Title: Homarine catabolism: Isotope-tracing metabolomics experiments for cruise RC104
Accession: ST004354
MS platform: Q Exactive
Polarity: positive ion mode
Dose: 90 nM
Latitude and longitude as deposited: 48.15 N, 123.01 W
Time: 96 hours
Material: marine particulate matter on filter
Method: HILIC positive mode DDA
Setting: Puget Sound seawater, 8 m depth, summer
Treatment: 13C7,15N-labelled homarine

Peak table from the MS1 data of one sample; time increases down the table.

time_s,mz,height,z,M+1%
681,246.1101,3.3e4,-,-
681,240.0230,3.2e4,-,-
681,214.9741,3.0e4,-,-
681,284.1060,2.9e4,-,-
681,200.9939,2.3e4,-,-
681,318.0528,2.2e4,-,-
681,259.9862,2.0e4,-,-
681,239.0163,1.8e4,-,-
681,286.9760,1.7e4,-,-
681,216.9713,1.6e4,-,-
681,307.9970,1.5e4,-,-
681,232.9402,1.5e4,-,-
681,144.1017,1.4e4,-,-
681,111.0555,1.4e4,-,-
682,280.0427,6.0e4,-,-
682,60.0581,4.2e4,-,-
682,146.0810,3.6e4,-,-
682,116.1264,2.9e4,-,-
682,405.0935,2.0e4,-,-
682,275.1595,1.5e4,-,-
682,271.1005,1.5e4,-,-
682,366.1323,1.2e4,-,-
682,296.0205,1.2e4,-,-
682,243.2065,9.1e3,-,-
684,202.1071,5.5e4,-,-
684,153.0899,4.6e4,-,-
684,148.0037,4.6e4,-,-
684,284.1963,4.5e4,-,-
684,117.1136,3.7e4,-,-
684,124.9998,3.5e4,-,-
684,336.0868,2.6e4,-,-
684,95.0495,2.4e4,-,-
684,282.0399,2.4e4,-,-
684,143.0450,2.4e4,-,-
684,472.1919,1.4e4,-,-
684,242.1147,1.4e4,-,-
684,155.0870,1.4e4,-,-
684,213.0717,1.2e4,-,-
684,234.1333,1.2e4,-,-
684,219.1336,1.2e4,-,-
